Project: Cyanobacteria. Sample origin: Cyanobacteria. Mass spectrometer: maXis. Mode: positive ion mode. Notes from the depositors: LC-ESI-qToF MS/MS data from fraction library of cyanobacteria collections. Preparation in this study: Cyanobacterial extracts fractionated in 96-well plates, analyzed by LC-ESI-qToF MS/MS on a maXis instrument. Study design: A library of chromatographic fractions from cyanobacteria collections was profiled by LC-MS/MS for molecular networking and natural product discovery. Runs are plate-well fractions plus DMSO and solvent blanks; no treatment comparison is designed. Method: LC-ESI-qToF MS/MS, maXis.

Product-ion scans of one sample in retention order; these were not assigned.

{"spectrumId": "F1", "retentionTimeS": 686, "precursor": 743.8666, "peaks": {"631.3820": 100, "200.9486": 82, "226.9479": 79, "242.9188": 77, "669.4606": 69, "665.4150": 67, "132.9852": 64, "300.1214": 63, "577.3606": 63, "79.0076": 62, "380.3144": 62, "725.4932": 60, "156.9903": 59, "265.9813": 57}}

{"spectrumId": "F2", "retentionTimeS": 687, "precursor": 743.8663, "peaks": {"226.9504": 100, "741.6190": 76, "533.3135": 68, "726.5050": 64, "265.9566": 63, "545.3764": 56, "741.3851": 48, "235.1246": 47, "362.9232": 44, "363.2795": 41, "431.9159": 41, "432.8820": 41, "433.2546": 41, "373.2223": 40}}

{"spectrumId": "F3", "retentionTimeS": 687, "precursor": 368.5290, "peaks": {"282.3151": 100, "326.3398": 49, "283.3153": 15, "327.3427": 12, "309.3318": 9, "308.3679": 9, "252.8779": 7, "184.8987": 7, "366.3656": 6, "185.8887": 6, "308.3220": 6, "329.2952": 6, "144.1005": 6, "214.0683": 6}}

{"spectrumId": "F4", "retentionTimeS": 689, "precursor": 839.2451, "peaks": {"226.9501": 100, "430.9127": 97, "362.9251": 32, "566.8869": 29, "702.8620": 25, "158.9624": 21, "294.9407": 17, "770.8478": 14, "498.8988": 12, "634.8732": 12, "817.5858": 11, "207.1067": 10, "419.0508": 9, "635.8969": 9}}

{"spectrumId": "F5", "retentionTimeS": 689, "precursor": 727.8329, "peaks": {"685.4357": 100, "686.4341": 56, "687.4332": 20, "524.8238": 11, "252.8809": 10, "158.9639": 9, "227.9557": 9, "521.1406": 8, "430.9107": 8, "184.8889": 8, "445.3147": 8, "362.9153": 8, "352.8112": 7, "190.1255": 7}}

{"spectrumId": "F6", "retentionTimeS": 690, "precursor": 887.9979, "peaks": {"609.2682": 100, "591.2579": 40, "610.2752": 39, "549.2490": 35, "608.2611": 34, "226.9523": 29, "362.9185": 21, "550.2538": 17, "592.2576": 15, "548.2461": 15, "559.2314": 14, "577.2397": 13, "455.2588": 11, "438.5022": 10}}

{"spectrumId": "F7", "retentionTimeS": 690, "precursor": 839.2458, "peaks": {"226.9510": 100, "566.8895": 25, "430.9137": 21, "158.9621": 20, "702.8608": 19, "362.9256": 17, "837.5570": 14, "294.9355": 13, "634.8706": 11, "498.8972": 10, "770.8573": 10, "703.8573": 8, "177.0839": 7, "685.4388": 7}}

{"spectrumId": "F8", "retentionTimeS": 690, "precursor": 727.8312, "peaks": {"685.4348": 100, "686.4391": 47, "687.4359": 22, "226.9463": 17, "252.8716": 11, "135.0029": 8, "688.4531": 7, "725.7466": 7, "456.8395": 7, "524.8311": 7, "218.9166": 7, "298.9236": 6, "352.7909": 6, "186.8886": 6}}

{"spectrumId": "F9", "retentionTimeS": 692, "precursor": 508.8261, "peaks": {"256.3053": 100, "507.3109": 92, "469.3250": 87, "506.5586": 84, "270.3162": 79, "506.3172": 71, "439.1497": 68, "285.3276": 65, "440.1528": 62, "506.5307": 62, "301.8166": 61, "438.2430": 60, "474.0349": 60, "129.9395": 56}}

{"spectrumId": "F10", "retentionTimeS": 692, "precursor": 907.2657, "peaks": {"226.9511": 100, "362.9257": 45, "430.9075": 38, "631.2498": 26, "498.8940": 23, "702.8631": 22, "703.8661": 21, "336.9243": 19, "228.9622": 19, "632.2626": 17, "581.2133": 17, "770.8517": 16, "566.8898": 15, "555.2451": 12}}

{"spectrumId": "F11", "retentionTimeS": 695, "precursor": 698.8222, "peaks": {"226.9500": 100, "430.9131": 58, "566.8861": 26, "362.9226": 20, "158.9608": 17, "634.8839": 11, "561.8519": 9, "216.9308": 9, "115.0165": 8, "354.3770": 8, "564.9880": 8, "600.5922": 8, "227.2043": 8, "535.2944": 7}}

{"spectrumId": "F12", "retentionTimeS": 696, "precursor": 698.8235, "peaks": {"226.9503": 100, "430.9138": 70, "566.8913": 48, "362.9242": 31, "158.9634": 25, "498.9007": 15, "294.9353": 13, "195.1737": 10, "200.9505": 9, "428.9366": 9, "672.8572": 8, "697.0085": 8, "288.9788": 8, "696.6041": 8}}

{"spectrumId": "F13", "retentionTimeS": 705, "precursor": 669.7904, "peaks": {"226.9468": 100, "362.9194": 49, "430.9171": 44, "498.8970": 40, "158.9613": 29, "431.9089": 26, "667.3998": 23, "193.2051": 19, "500.9002": 19, "259.9154": 18, "265.2581": 18, "534.8057": 17, "663.5068": 16, "347.1359": 16}}

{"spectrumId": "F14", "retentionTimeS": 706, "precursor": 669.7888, "peaks": {"226.9509": 100, "430.9136": 39, "498.8912": 36, "362.9239": 31, "158.9619": 29, "294.9345": 21, "667.6308": 19, "363.9244": 14, "228.9552": 12, "244.1671": 12, "284.2553": 12, "667.5441": 11, "311.2849": 11, "502.9062": 11}}

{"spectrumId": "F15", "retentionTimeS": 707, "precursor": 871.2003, "peaks": {"226.9483": 100, "634.8711": 26, "362.9241": 25, "566.8868": 23, "430.9116": 20, "702.8538": 16, "125.1019": 10, "294.9423": 10, "296.9893": 10, "332.9734": 10, "361.1168": 9, "498.9160": 9, "868.6552": 9, "227.9539": 9}}

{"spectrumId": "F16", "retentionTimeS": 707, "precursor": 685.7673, "peaks": {"226.9508": 100, "683.4373": 78, "158.9606": 64, "430.9070": 40, "362.9223": 23, "173.1495": 22, "417.3000": 22, "227.9522": 21, "311.1684": 20, "272.7043": 19, "530.8547": 19, "682.5580": 19, "115.1125": 19, "412.9177": 19}}

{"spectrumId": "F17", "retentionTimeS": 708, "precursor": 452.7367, "peaks": {"451.2228": 100, "413.2533": 73, "450.2458": 73, "349.3557": 63, "261.0324": 62, "228.2635": 58, "217.0766": 56, "228.2364": 55, "293.0004": 55, "387.1720": 54, "450.4931": 52, "158.9632": 51, "408.9969": 51, "226.9502": 49}}

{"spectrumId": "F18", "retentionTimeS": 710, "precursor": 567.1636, "peaks": {"430.9096": 100, "226.9486": 80, "362.9239": 78, "294.9360": 31, "158.9623": 28, "363.9319": 11, "564.6048": 10, "364.9236": 8, "565.4777": 7, "523.5538": 7, "185.0372": 6, "564.2956": 6, "565.3510": 5, "173.0813": 5}}

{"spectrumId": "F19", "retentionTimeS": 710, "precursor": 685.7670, "peaks": {"683.4300": 100, "226.9466": 98, "158.9656": 46, "200.9530": 44, "294.9401": 44, "388.2729": 44, "430.9090": 40, "272.1985": 39, "216.9330": 38, "361.2370": 38, "683.6321": 38, "522.1390": 37, "185.1265": 36, "496.5755": 36}}

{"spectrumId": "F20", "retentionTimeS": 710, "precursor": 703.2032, "peaks": {"226.9483": 100, "430.9114": 94, "498.8941": 36, "158.9616": 33, "362.9214": 25, "566.8847": 18, "701.3903": 16, "699.9813": 15, "634.8765": 14, "699.5051": 13, "294.9356": 12, "495.2582": 9, "519.3782": 8, "289.0899": 8}}

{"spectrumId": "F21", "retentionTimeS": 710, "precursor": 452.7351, "peaks": {"224.1635": 100, "380.2343": 92, "226.9523": 88, "315.0095": 88, "256.2580": 86, "362.9257": 82, "242.2816": 80, "249.9303": 80, "259.0196": 80, "409.1257": 78, "450.2482": 76, "133.0834": 72, "249.9083": 70, "294.9348": 70}}

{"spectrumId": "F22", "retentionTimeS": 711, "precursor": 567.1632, "peaks": {"226.9507": 100, "362.9260": 96, "430.9108": 53, "294.9371": 34, "158.9641": 25, "363.9338": 13, "282.3131": 9, "432.9208": 8, "364.9277": 7, "259.0151": 7, "511.5602": 6, "520.5793": 6, "565.2575": 6, "187.2313": 6}}

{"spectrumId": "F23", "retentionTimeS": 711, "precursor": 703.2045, "peaks": {"430.9122": 100, "226.9491": 75, "498.9005": 40, "158.9630": 36, "362.9242": 22, "699.4915": 19, "701.4113": 13, "566.8864": 13, "294.9359": 12, "227.9517": 11, "431.9138": 11, "265.9556": 11, "669.4527": 10, "698.9937": 10}}

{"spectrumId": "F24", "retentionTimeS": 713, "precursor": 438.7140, "peaks": {"371.1566": 100, "324.9516": 72, "242.2904": 67, "436.3001": 66, "372.1672": 64, "185.8861": 61, "436.1754": 59, "271.0157": 57, "214.2473": 56}}

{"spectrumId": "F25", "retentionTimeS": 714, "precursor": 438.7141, "peaks": {"371.1618": 100, "384.3856": 32, "372.1671": 31, "281.2944": 28, "175.0288": 25, "389.2578": 25, "423.2065": 25}}

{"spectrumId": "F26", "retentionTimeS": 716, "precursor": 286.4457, "peaks": {"284.3297": 100, "284.2944": 43, "163.1391": 36, "217.0730": 32, "218.9170": 32, "217.1785": 31, "274.7048": 31, "284.2327": 30, "201.9974": 28, "216.9189": 26, "146.1153": 25, "164.1114": 25, "208.0572": 25}}

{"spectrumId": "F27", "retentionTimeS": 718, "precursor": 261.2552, "peaks": {"109.0726": 100, "163.0627": 95, "199.0725": 91, "195.0948": 87, "259.0261": 82, "188.9776": 67, "259.2788": 64}}

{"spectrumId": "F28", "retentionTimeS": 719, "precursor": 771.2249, "peaks": {"226.9490": 100, "430.9095": 49, "566.8889": 38, "498.8951": 37, "158.9623": 33, "362.9232": 19, "634.8721": 18, "702.8536": 17, "727.4849": 16, "431.9130": 12, "294.9424": 12, "215.0524": 9, "358.0782": 9, "767.1191": 8}}

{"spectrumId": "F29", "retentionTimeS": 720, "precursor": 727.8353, "peaks": {"685.4338": 100, "686.4396": 99, "456.8762": 23, "725.0421": 23, "226.9506": 22, "417.3858": 22, "687.4427": 22, "165.0540": 22, "298.2384": 22, "352.8826": 22, "572.4744": 21, "294.0916": 21, "320.8531": 21, "325.8838": 21}}

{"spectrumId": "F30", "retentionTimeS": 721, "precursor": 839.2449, "peaks": {"226.9491": 100, "566.8880": 34, "430.9121": 27, "634.8722": 24, "158.9614": 22, "362.9248": 18, "498.8959": 14, "294.9359": 14, "702.8610": 12, "227.9595": 10, "837.5651": 8, "215.0913": 8, "219.0695": 6, "564.0990": 6}}

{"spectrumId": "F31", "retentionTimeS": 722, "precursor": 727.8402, "peaks": {"685.4358": 100, "686.4382": 53, "226.9511": 43, "256.9569": 28, "687.4431": 28, "430.9095": 26, "688.4628": 24, "218.9175": 21, "592.8283": 21, "366.8989": 20, "252.8891": 18, "441.8660": 18, "233.1117": 18, "386.8484": 17}}

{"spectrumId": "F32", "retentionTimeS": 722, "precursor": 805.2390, "peaks": {"226.9514": 100, "430.9111": 26, "498.8968": 24, "362.9286": 23, "702.8687": 15, "566.8964": 14, "158.9628": 13, "294.9528": 12, "134.9981": 12, "523.5602": 10, "431.9219": 9, "363.9251": 9, "452.2701": 9, "227.0723": 9}}

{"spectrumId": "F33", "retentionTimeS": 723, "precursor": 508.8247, "peaks": {"507.3185": 100, "226.9477": 48, "284.2931": 45, "371.1647": 45, "256.2630": 44, "270.3124": 44, "507.1353": 43, "506.5655": 38, "506.5208": 36, "304.9468": 33, "135.0054": 31, "398.8420": 31, "361.7914": 31, "426.1899": 31}}

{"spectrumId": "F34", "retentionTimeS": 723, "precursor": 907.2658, "peaks": {"226.9506": 100, "362.9217": 37, "770.8481": 27, "430.9185": 25, "634.8807": 23, "838.8417": 17, "158.9635": 17, "702.8688": 14, "227.9552": 12, "566.8950": 11, "635.8675": 10, "224.0159": 10, "704.8605": 9, "491.4261": 9}}

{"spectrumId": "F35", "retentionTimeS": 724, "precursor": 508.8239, "peaks": {"507.3208": 100, "256.2636": 83, "226.9489": 49, "284.2978": 47, "371.1601": 46, "242.2812": 36, "506.5478": 28, "133.0887": 26, "336.9659": 25, "486.1210": 24, "506.0677": 24, "453.7747": 21, "464.9992": 21, "285.1838": 20}}

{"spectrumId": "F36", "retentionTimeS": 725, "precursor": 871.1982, "peaks": {"226.9504": 100, "362.9257": 37, "430.9155": 24, "702.8616": 20, "868.5707": 14, "324.9952": 14, "498.9003": 12, "634.8889": 12, "865.3286": 11, "566.8849": 10, "749.8845": 10, "404.9171": 9, "411.1953": 9, "760.8249": 9}}

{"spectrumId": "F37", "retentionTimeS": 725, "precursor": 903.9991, "peaks": {"226.9485": 100, "634.8755": 34, "362.9287": 25, "498.9058": 19, "158.9629": 16, "430.9092": 15, "702.8766": 14, "242.9227": 11, "901.6203": 10, "270.9704": 9, "566.8950": 9, "383.8418": 9, "770.8505": 9, "294.9365": 8}}

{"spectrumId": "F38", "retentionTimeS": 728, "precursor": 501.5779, "peaks": {"226.9497": 100, "158.9610": 26, "294.9402": 17, "362.9238": 13, "227.9512": 9, "499.2943": 9, "430.9011": 9, "161.0198": 7, "434.2904": 7, "381.2060": 6, "364.9841": 6, "219.1725": 5, "173.1080": 5, "469.2942": 5}}

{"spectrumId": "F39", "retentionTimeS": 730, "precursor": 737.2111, "peaks": {"226.9477": 100, "430.9122": 27, "362.9290": 16, "566.8879": 16, "294.9406": 15, "158.9648": 14, "735.4990": 13, "498.8971": 10, "573.1133": 9, "527.8482": 8, "567.8881": 8, "340.3555": 8, "293.9692": 8, "422.8759": 8}}

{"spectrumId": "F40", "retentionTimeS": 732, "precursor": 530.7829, "peaks": {"226.9502": 100, "528.5483": 30, "362.9244": 17, "158.9627": 14, "465.2328": 13, "526.5173": 10, "526.2861": 9, "525.3370": 9, "430.9119": 9, "524.8719": 9, "227.9557": 8, "489.8072": 8, "133.9597": 7, "385.3702": 7}}

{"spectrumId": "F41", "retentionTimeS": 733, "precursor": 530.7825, "peaks": {"226.9507": 100, "158.9597": 24, "528.5538": 21, "430.9085": 13, "362.9294": 10, "265.9750": 9, "294.9501": 8, "282.2806": 8, "417.2404": 8, "527.3231": 7, "324.8832": 7, "381.8280": 7, "176.9805": 7, "325.0541": 7}}

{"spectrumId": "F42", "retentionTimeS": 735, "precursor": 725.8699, "peaks": {"685.4368": 100, "686.4391": 66, "352.8961": 26, "158.9622": 23, "226.9496": 22, "320.8656": 20, "640.4274": 16, "687.3513": 15, "148.0371": 15, "365.1364": 14, "703.4385": 14, "478.8080": 13, "419.2303": 13, "430.9121": 13}}

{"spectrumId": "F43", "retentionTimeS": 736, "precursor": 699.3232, "peaks": {"226.9492": 100, "566.8892": 69, "430.9123": 59, "158.9631": 43, "498.8923": 18, "362.9213": 12, "697.6485": 12, "634.8855": 12, "499.8974": 10, "363.9269": 9, "239.1063": 8, "227.9809": 7, "567.8965": 7, "312.3074": 7}}

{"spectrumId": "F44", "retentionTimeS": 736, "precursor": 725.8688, "peaks": {"685.4307": 100, "686.4282": 59, "226.9527": 23, "723.4399": 22, "422.8829": 17, "687.4421": 15, "722.4702": 15, "722.6254": 15, "391.8685": 14, "209.0376": 14, "467.5438": 14, "689.4055": 13, "234.9066": 13, "703.4358": 13}}

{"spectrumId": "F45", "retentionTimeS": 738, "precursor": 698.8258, "peaks": {"226.9484": 100, "430.9105": 48, "362.9226": 26, "566.8846": 23, "498.9038": 20, "696.6477": 16, "311.2937": 15, "634.8773": 13, "419.2733": 7, "447.8991": 7, "294.9326": 7, "669.4532": 7, "695.4528": 7, "158.9614": 6}}

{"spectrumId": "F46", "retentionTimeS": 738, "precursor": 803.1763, "peaks": {"226.9492": 100, "362.9248": 45, "158.9600": 35, "430.9131": 34, "634.8748": 15, "800.6121": 15, "216.9210": 11, "282.8982": 11, "301.1519": 10, "530.8436": 10, "589.4456": 10, "294.2412": 9, "623.8260": 9, "146.1167": 9}}

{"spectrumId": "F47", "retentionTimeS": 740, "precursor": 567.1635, "peaks": {"362.9253": 100, "226.9499": 76, "430.9140": 43, "294.9350": 39, "158.9627": 23, "363.9277": 10, "432.9148": 6, "564.3348": 6, "530.5258": 5, "431.9182": 5, "364.9253": 5, "565.5660": 5, "564.6069": 5, "530.6229": 5}}

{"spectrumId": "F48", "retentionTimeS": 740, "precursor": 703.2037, "peaks": {"430.9134": 100, "226.9483": 87, "158.9630": 43, "362.9244": 41, "566.8860": 21, "567.8876": 14, "498.9008": 11, "227.9553": 11, "294.9317": 10, "634.8873": 10, "701.3945": 9, "252.0686": 7, "500.9212": 7, "614.8712": 7}}

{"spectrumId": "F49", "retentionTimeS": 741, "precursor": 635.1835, "peaks": {"362.9263": 100, "226.9501": 99, "430.9114": 57, "158.9620": 55, "633.4224": 27, "510.5496": 13, "498.9194": 13, "482.5237": 11, "431.9182": 10, "510.6022": 10, "631.5960": 10, "566.8850": 9, "364.9503": 9, "148.9561": 8}}

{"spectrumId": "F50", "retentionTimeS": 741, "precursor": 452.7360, "peaks": {"385.1703": 100, "226.9457": 55, "229.2484": 42, "186.1846": 41, "451.1877": 38, "287.0613": 37, "451.0144": 37, "407.8364": 34, "286.2360": 33, "436.4912": 33, "384.6952": 33, "320.8683": 30, "256.2990": 29, "450.3386": 29}}

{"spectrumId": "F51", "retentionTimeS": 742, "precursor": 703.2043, "peaks": {"430.9109": 100, "226.9495": 88, "498.9005": 29, "158.9622": 29, "362.9281": 28, "566.8854": 25, "592.3828": 11, "294.9358": 9, "567.8876": 9, "700.5804": 9, "432.9173": 9, "285.1066": 8, "431.9185": 8, "466.5320": 8}}

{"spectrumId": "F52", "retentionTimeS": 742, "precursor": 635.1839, "peaks": {"362.9250": 100, "430.9137": 94, "226.9494": 89, "158.9639": 63, "633.4177": 34, "498.9007": 31, "431.9097": 25, "294.9418": 16, "227.9545": 14, "305.1752": 11, "364.9253": 11, "476.2768": 11, "618.6357": 11, "352.8985": 10}}

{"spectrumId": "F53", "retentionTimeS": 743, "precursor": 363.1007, "peaks": {"158.9620": 100, "226.9497": 94, "361.2333": 6, "361.1855": 5, "160.9655": 5, "294.9347": 4, "361.1418": 4, "261.0228": 3, "263.1165": 3, "158.9079": 3, "319.1833": 3, "228.9644": 3, "341.8320": 3, "292.9595": 3}}

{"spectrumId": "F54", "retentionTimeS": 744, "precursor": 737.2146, "peaks": {"226.9488": 100, "430.9094": 53, "362.9214": 37, "735.4813": 25, "498.8952": 18, "431.9166": 14, "158.9615": 14, "566.8810": 13, "568.8850": 12, "463.8731": 10, "294.9570": 9, "734.0325": 9, "466.5511": 8, "262.2587": 8}}

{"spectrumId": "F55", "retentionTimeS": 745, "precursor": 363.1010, "peaks": {"226.9507": 100, "158.9624": 85, "361.2356": 8, "90.9746": 7, "361.2065": 6, "227.9502": 4, "360.3236": 4, "141.0499": 4, "102.0620": 4, "263.1206": 4, "129.0632": 4, "134.9658": 3, "252.8793": 3, "261.0172": 3}}

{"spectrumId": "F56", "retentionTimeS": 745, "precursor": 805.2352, "peaks": {"226.9503": 100, "158.9604": 36, "498.8943": 29, "430.9150": 25, "362.9224": 25, "146.1158": 16, "702.8479": 15, "555.2072": 12, "634.8661": 11, "369.2508": 11, "566.8831": 11, "470.1569": 10, "161.0148": 10, "325.0446": 9}}

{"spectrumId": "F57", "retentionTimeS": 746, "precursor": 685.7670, "peaks": {"226.9489": 100, "683.4353": 72, "362.9233": 31, "385.2348": 24, "158.9632": 24, "566.9158": 21, "498.9087": 17, "680.7230": 15, "265.9693": 14, "552.9409": 13, "380.9120": 13, "448.2181": 13, "117.9632": 13, "331.1726": 13}}

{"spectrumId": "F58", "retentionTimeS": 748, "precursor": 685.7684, "peaks": {"226.9501": 100, "683.4344": 62, "362.9255": 59}}

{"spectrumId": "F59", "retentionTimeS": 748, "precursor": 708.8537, "peaks": {"495.2654": 100, "663.4565": 76, "551.3268": 56, "496.2656": 47, "607.3947": 42, "439.2046": 29, "552.3344": 25, "226.9504": 24, "497.2728": 13, "608.3992": 13, "362.9276": 12, "664.4604": 12, "705.4728": 11, "440.1976": 11}}

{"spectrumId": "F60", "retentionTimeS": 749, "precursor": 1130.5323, "peaks": {"466.5351": 100, "467.5358": 74, "468.5475": 15, "226.9498": 14, "430.9120": 10, "362.9183": 8, "855.7349": 7, "686.4471": 7, "629.3885": 6, "199.0237": 6, "227.9551": 5, "1128.9901": 5, "498.9061": 5, "592.8141": 5}}

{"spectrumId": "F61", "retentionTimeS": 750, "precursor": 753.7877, "peaks": {"685.4348": 100, "686.4381": 40, "687.4394": 29, "709.3768": 23, "711.3720": 20, "226.9510": 17, "710.3866": 17, "686.5302": 13, "712.3860": 12, "690.7090": 11, "688.4380": 10, "685.5073": 9, "401.1807": 9, "498.9079": 8}}

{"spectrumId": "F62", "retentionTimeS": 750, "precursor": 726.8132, "peaks": {"685.4360": 100, "686.4390": 40, "687.4424": 12, "688.4463": 2}}

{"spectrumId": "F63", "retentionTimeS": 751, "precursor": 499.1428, "peaks": {"227.0601": 100, "363.1007": 22, "159.0387": 21, "496.8151": 16, "295.0809": 11, "91.0182": 10, "497.5627": 9, "228.0650": 8, "456.4048": 5, "389.0466": 5, "296.0706": 4, "448.2187": 4, "431.1169": 4, "497.0878": 4}}

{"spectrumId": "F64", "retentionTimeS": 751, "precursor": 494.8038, "peaks": {"494.8032": 100, "227.0596": 35, "159.0398": 16, "363.1004": 10, "431.1237": 5, "186.7883": 5, "472.0172": 4, "222.0221": 3, "254.1949": 3, "295.0794": 3, "301.9521": 3, "410.0782": 3, "429.2849": 3, "285.7784": 3}}

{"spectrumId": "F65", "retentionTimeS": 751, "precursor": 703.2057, "peaks": {"431.1198": 100, "227.0596": 79, "495.5034": 45, "663.7733": 38, "363.1010": 33, "159.0403": 32, "499.1430": 27, "551.5930": 26, "567.1661": 24, "607.6848": 18, "439.4152": 10, "635.1872": 10, "432.1203": 9, "228.0621": 9}}
